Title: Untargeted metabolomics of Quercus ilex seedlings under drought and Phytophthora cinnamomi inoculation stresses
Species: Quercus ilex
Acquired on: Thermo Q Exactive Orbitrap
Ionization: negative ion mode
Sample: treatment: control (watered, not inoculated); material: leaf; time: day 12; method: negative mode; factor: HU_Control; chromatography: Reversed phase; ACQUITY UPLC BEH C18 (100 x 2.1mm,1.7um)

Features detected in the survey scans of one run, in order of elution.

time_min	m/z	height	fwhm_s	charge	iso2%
2.36	401.108	1.2e6	9	-	-
2.37	113.989	6.3e6	3	-	-
2.38	153.019	5.8e6	14	-	-
2.40	131.035	1.3e6	9	-	-
2.41	78.959	5.5e6	6	-	-
2.41	112.982	2.3e6	7	-	-
2.43	131.035	1.2e6	3	-	-
2.49	112.982	2.5e6	9	-	-
2.49	112.982	2.2e6	3	-	-
2.50	78.959	5.1e6	2	-	-
2.55	113.989	6.6e6	11	-	-
2.56	295.103	4.5e6	14	1	3
2.56	173.082	2.5e6	21	-	-
2.57	393.080	8.8e5	15	-	-
2.59	78.959	5.3e6	2	-	-
2.61	113.989	7.0e6	3	-	-
2.64	142.975	2.6e6	39	-	-
2.65	314.905	1.4e6	53	-	-
2.67	241.892	4.7e6	60	-	-
2.67	216.928	4.9e6	42	-	-
2.67	204.902	1.4e6	57	-	-
2.67	154.928	1.1e6	40	-	-
2.68	113.989	6.6e6	2	-	-
2.68	78.959	5.5e6	5	-	-
2.68	198.936	3.3e6	103	-	-
2.69	112.982	2.6e6	7	-	-
2.69	112.982	2.5e6	5	-	-
2.69	198.918	8.3e5	36	-	-
2.71	78.959	5.1e6	2	-	-
2.71	96.960	2.5e6	4	-	-
2.71	291.874	9.2e5	40	-	-
2.72	285.908	9.1e5	61	-	-
2.77	113.989	6.6e6	7	1	-
2.77	226.978	5.4e6	79	-	-
2.79	78.959	5.3e6	4	-	-
2.80	112.982	2.7e6	7	-	-
2.80	190.928	8.0e5	124	-	-
2.81	207.931	4.9e6	77	-	-
2.81	112.982	2.3e6	7	-	-
2.81	232.944	1.2e6	44	-	-
2.81	247.858	8.3e5	36	-	-
2.82	315.072	1.5e6	11	1	-
2.82	239.903	8.4e5	57	-	-
2.83	309.879	9.7e5	43	-	-
2.84	87.009	7.7e5	12	-	-
2.85	248.960	9.0e5	31	-	-
2.85	145.931	1.2e6	80	-	-
2.85	134.894	9.3e5	57	-	-
2.86	78.959	4.6e6	3	-	-
2.86	75.009	8.1e5	58	-	-
2.87	113.989	7.3e6	8	-	-
2.87	153.019	3.1e6	7	-	-
2.87	235.926	7.1e6	86	-	-
2.89	112.419	8.3e5	5	-	-
2.89	113.556	7.8e5	7	-	-
2.91	142.975	1.8e6	4	-	-
2.93	78.959	4.2e6	3	-	-
2.94	423.033	1.4e6	5	1	-
2.94	114.990	1.5e6	67	-	-
2.95	174.956	1.8e6	48	-	-
2.95	439.049	1.3e6	4	1	-
2.95	147.066	3.6e6	2	-	-
2.96	78.959	4.1e6	2	-	-
2.97	142.975	1.5e6	3	-	-
2.99	112.990	2.2e6	32	-	-
3.01	78.959	3.5e6	4	-	-
3.02	100.933	2.2e6	98	-	-
3.03	147.066	7.3e6	5	1	-
3.03	112.982	1.9e6	2	-	-
3.03	441.117	1.1e6	3	1	28
3.04	503.117	3.8e6	3	1	6
3.04	405.140	1.7e6	4	1	-
3.04	519.133	1.4e6	3	1	-
3.04	773.091	1.1e6	2	2	-
3.04	355.067	1.3e6	5	1	-
3.06	78.959	3.4e6	2	-	-
3.06	112.981	2.3e6	5	-	-
3.06	691.107	1.4e6	4	1	9
3.06	113.989	6.8e6	8	-	-
3.07	142.975	1.3e6	37	-	-
3.09	325.056	7.9e6	3	1	3
3.09	423.033	1.3e6	3	1	-
3.09	343.103	7.9e5	4	1	-
3.10	112.982	2.1e6	3	-	-
3.11	591.156	6.0e6	3	1	5
3.11	746.094	4.4e6	2	2	-
3.11	316.033	3.2e6	3	2	-
3.11	643.128	1.0e6	3	1	-
3.12	701.070	2.8e6	2	2	-
3.12	198.077	3.7e6	4	1	-
3.12	156.066	1.8e6	9	1	-
3.13	527.064	6.6e6	2	2	-
3.13	161.045	2.4e6	75	-	-
3.14	735.053	2.4e6	2	2	-
3.14	697.056	2.0e6	2	2	-
3.14	685.057	1.4e6	3	2	-
3.15	309.119	7.4e6	4	1	2
3.15	407.096	8.3e5	4	-	-
3.15	76.232	7.5e5	2	-	-
3.15	609.125	1.2e6	4	1	-
